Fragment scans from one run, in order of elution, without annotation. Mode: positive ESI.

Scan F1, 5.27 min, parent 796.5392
184.0733:57
623.5021:2
624.5044:15
683.5468:3
701.5560:100
796.5430:83

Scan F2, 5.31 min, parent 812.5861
184.0720:27
618.1786:6
623.4992:12
625.5158:3
626.5155:3
627.5231:19
641.5141:4
754.5345:100
778.5336:82
782.5643:66

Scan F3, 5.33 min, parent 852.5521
184.0725:16
575.5015:10
649.5162:72
754.5383:3
820.5448:6
834.5241:60
835.5305:1
852.5496:100

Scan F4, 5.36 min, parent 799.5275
184.0721:42
217.0165:18
339.2891:6
363.2890:6
411.0450:31
575.5009:85
587.0500:13
600.5021:11
605.0695:10
619.4692:11
702.5685:6
716.5215:7
760.5162:52
760.5776:100

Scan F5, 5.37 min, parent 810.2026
184.0726:3
339.2907:4
411.0465:3
557.1613:3
616.1747:100
625.5173:74
669.4859:25
760.5790:2
799.5616:51
810.2035:96

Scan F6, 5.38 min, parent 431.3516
151.0744:4
165.0545:2
165.0906:3
167.0696:18
189.0900:2
193.0851:3
195.0354:7
203.1069:2
207.1001:4
221.1169:2
237.0818:12
340.3567:14
413.3403:3
431.3516:100

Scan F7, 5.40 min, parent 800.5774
184.0729:12
595.4714:1
600.5035:1
601.5150:18
617.4493:8
627.5330:1
641.5049:1
645.4843:28
704.5198:4
741.4452:7
742.5363:4
786.5101:36
786.5994:5
800.5703:100

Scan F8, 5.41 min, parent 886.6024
184.0732:20
617.4539:6
625.5230:5
626.5212:22
649.5130:10
701.5552:8
741.4445:7
800.5606:96
801.5220:3
826.5248:4
828.5498:100
832.1783:9
832.5005:26
832.5609:55

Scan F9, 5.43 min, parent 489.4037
59.0631:23
419.3524:6
429.3718:2
431.3521:3
461.3657:2
469.3629:100
479.3687:4
489.4040:56

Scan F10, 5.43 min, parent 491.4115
59.0628:3
165.0900:5
166.0949:3
419.3514:9
428.3697:3
429.3696:3
431.3492:7
469.3629:100
489.4037:88
491.4133:11

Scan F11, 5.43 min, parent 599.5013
165.0911:9
166.0922:5
433.3623:6
461.3629:3
469.3656:100
476.3027:3
479.3785:3
489.4035:95
491.3067:3
491.4076:15
491.4266:8
599.5010:26

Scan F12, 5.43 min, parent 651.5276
166.0887:4
313.2787:14
419.3382:5
429.3721:4
430.3725:3
469.3640:83
479.3631:3
489.4065:77
489.4355:8
491.4128:20
599.3306:3
599.4474:11
599.5053:39
651.5320:100

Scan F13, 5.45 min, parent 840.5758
184.0720:16
645.4739:4
769.4610:3
782.5566:16
804.5517:26
828.5495:100
840.5675:4

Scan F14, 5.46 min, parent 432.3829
149.0964:3
163.1104:4
165.0901:18
166.0944:11
177.0897:4
178.0944:3
191.1063:3
192.1098:3
205.1194:3
206.1248:2
238.0868:3
402.3456:3
430.3769:100
432.3787:20

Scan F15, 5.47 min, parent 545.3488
149.0224:35
165.0892:18
195.0365:27
253.0844:15
289.1823:19
427.3513:26
429.3683:43
429.3894:17
430.3771:100
432.3818:19
445.3670:80
447.3457:71
447.3791:67
545.3477:65

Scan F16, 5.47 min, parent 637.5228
307.2966:15
402.3409:17
428.3617:19
429.3722:48
430.3736:89
432.3777:43
445.0244:21
445.3615:61
447.3477:65
447.3831:64
527.3429:23
545.3513:76
545.3827:24
637.5178:100

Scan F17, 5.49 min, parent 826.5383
146.9801:1
184.0731:3
385.2739:8
526.2908:6
621.4818:1
643.4683:12
764.5179:1
767.4609:12
768.5352:1
778.5372:13
792.5271:12
796.5427:13
808.5818:3
826.5348:100

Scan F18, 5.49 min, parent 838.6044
184.0729:13
643.4676:10
653.5398:2
767.4589:8
778.5351:2
780.5533:100
792.5269:2
796.5392:2
826.5359:41
838.6047:23

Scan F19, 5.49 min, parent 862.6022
184.0732:22
643.4709:3
653.5438:3
767.4597:3
780.5532:100
804.5531:90
826.5293:15
838.5988:16
862.6041:25

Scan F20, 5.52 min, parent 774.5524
184.0733:23
383.2576:2
589.5182:5
601.5153:2
602.5204:18
633.4836:11
766.5374:100
774.5566:90

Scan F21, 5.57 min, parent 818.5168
184.0737:78
336.2914:3
385.2741:13
730.5381:100
760.5811:4

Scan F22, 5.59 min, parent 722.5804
184.0733:49
701.5601:3
719.5683:100
722.5782:13

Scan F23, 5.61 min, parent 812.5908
184.0735:66
627.5314:19
671.5012:9
754.5364:94
804.5529:100

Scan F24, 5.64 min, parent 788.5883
184.0735:16
569.4523:4
647.5017:27
693.4462:5
730.5360:100
752.5185:28
788.5848:18

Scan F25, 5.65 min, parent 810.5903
184.0734:22
339.2881:2
616.1766:10
625.5182:19
651.5304:2
730.5402:3
792.5523:100

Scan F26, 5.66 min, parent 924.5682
184.0735:21
616.1735:12
625.5159:22
730.5377:91
792.5546:34
810.2062:11
810.5726:100
924.5656:29

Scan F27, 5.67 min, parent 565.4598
149.0957:4
165.0928:5
177.0908:18
191.1444:4
195.0355:16
233.1536:5
303.2367:4
317.2868:4
329.0069:7
371.0524:72
401.3743:6
429.3723:100
489.3926:78
565.4590:9

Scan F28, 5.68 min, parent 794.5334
184.0735:100
387.2870:3
494.3236:2
780.5528:72
794.5444:32

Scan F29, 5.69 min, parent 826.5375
184.0727:22
627.5303:2
641.5386:8
643.4671:9
757.5552:14
758.5585:100
767.4572:10
768.5505:13
780.5502:9
794.5394:8
808.5743:2
816.5660:41

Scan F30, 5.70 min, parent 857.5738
184.0735:73
185.0761:4
830.5677:100
857.5764:76

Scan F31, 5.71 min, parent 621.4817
117.0726:2
159.1144:2
161.1308:2
205.1223:2
237.2172:2
337.2731:3
391.3483:5
419.3531:48
502.3304:2
596.2634:2
613.2689:25
613.2900:2
613.3046:2
621.4866:100

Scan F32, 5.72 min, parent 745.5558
184.0727:71
547.4708:45
571.4716:24
574.4938:4
597.4929:2
600.4983:2
604.5324:2
613.5205:3
621.4854:20
688.4941:20
712.4895:13
712.5164:5
715.4976:3
715.5735:100

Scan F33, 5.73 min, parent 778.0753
184.0737:71
547.4712:48
571.4689:15
621.4839:8
688.4907:40
698.4905:6
712.4868:15
715.5714:100
719.5430:18
745.4882:10
745.5165:18
745.5762:97
756.5500:8
757.5550:10

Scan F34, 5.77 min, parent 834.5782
184.0728:23
185.0759:6
186.0774:5
717.5841:2
718.5349:82
754.5377:4
834.5792:100

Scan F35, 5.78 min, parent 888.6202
184.0734:14
627.5322:3
628.5372:16
651.5349:21
669.4833:4
793.4769:3
830.5688:100
852.5520:16
888.6207:15

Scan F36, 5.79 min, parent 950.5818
184.0727:16
628.5300:3
651.5328:69
756.5526:100
830.5679:46
852.5497:3
888.6155:2
911.5638:12
928.5494:15
950.5776:24

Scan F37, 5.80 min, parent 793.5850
184.0732:100
185.0762:9
648.5071:4
789.5219:4
791.0381:4

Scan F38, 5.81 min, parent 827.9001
184.0730:19
185.0766:2
769.5627:4
792.5494:26
793.5544:100
809.5833:3

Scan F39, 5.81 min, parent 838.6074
184.0732:13
651.5316:10
652.5366:18
653.5388:82
780.5508:100
793.5522:4

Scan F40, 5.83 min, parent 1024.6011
184.0733:11
603.5311:100
653.5389:3
780.5524:4
830.5667:26
858.5227:6
858.5873:5
863.5623:8
880.5809:78
1024.5964:6

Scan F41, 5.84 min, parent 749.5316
184.0734:30
577.5175:23
597.4859:3
738.5036:3
744.5515:100
749.5273:2

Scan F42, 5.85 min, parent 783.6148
86.0987:2
125.0009:2
184.0737:100
185.0761:28
503.3330:2
520.3384:3
521.3431:3
780.5513:5
781.0935:12

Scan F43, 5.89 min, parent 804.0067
166.0652:2
184.0745:100
502.3261:5
520.3400:5
599.5009:2
745.5540:13
782.5638:34

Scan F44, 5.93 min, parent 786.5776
184.0742:19
185.0772:8
186.0785:7
187.0814:2
645.4864:1
743.4576:1
746.5624:1
771.5678:1
786.5808:100

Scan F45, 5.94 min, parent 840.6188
184.0745:16
655.5568:8
782.5668:100
818.5690:4
840.6116:25

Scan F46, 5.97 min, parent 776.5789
184.0739:56
591.5321:2
604.5330:2
635.5013:21
711.5768:2
718.5345:28
729.5882:39
776.5745:100

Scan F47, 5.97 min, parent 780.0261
184.0735:23
591.5381:3
596.4665:2
604.5324:3
635.5022:24
718.5376:23
720.4631:2
729.5879:8
776.5750:100

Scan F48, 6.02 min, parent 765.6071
184.0734:3
337.2742:8
338.2770:4
623.5026:36
624.5046:100
707.5411:4

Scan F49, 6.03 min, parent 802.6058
184.0741:54
744.5530:20
794.5683:100
802.6011:6

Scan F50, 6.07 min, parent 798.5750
184.0739:39
599.5033:4
740.5220:3
770.5677:100
798.5712:11

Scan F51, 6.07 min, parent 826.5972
184.0743:11
387.2897:5
478.3266:5
479.3297:3
528.3084:3
550.3284:4
599.5046:12
627.5338:16
641.5480:10
651.5331:3
654.5542:5
740.5267:10
770.5680:100
798.5801:41

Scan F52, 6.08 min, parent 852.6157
184.0731:16
478.3228:12
550.3245:17
551.3257:9
599.4968:10
627.5322:40
641.5498:26
653.5530:38
667.5588:22
770.5679:100
794.5652:28
798.5797:42
826.5905:92
852.6082:13

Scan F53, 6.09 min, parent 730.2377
184.0730:66
185.0762:6
603.5325:79
649.5154:100

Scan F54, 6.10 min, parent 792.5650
184.0732:16
185.0766:4
186.0782:2
603.5338:8
649.5145:10
650.5208:18
651.5237:100
733.5528:3
734.5577:16
735.5621:58

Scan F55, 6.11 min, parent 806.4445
86.0983:4
125.0005:4
166.0630:3
184.0730:100
184.8576:7
184.9658:6
185.0693:5
185.1726:2
478.3270:3
496.3384:8
550.3268:4
568.3377:2
623.5012:4
804.0161:27

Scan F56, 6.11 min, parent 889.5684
166.0621:2
184.0737:100
478.3277:2
496.3393:3
550.3237:2
623.5063:2
629.5491:21
806.5670:47
889.5621:3

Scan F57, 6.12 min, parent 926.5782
184.0732:27
478.3281:2
629.5473:57
732.5488:100
806.5635:29
889.5663:10
926.5774:27

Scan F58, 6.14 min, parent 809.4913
184.0737:100
185.0763:23
186.0780:11
717.5892:12
803.5757:3
807.0225:7

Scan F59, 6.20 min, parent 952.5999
184.0722:21
623.5010:35
649.5165:16
758.5660:100
764.5185:11
790.5690:56
952.5967:21

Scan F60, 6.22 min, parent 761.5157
184.0729:100
185.0758:36
186.0771:23
187.0797:3
759.1676:6
759.5703:15

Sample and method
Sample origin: Rattus norvegicus
Study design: Rats received bilateral rotator cuff tears of the supraspinatus muscle. Muscle lipidomes were profiled at 0, 10, 30 and 60 days after surgery to follow changes over time.
Preparation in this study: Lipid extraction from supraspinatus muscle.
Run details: setting: right shoulder; health: rotator cuff tear; time: 60 days after surgery; material: supraspinatus muscle
Data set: Metabolomics Workbench ST000666 - GNPS - Rat Rotator Cuff Lipidomics
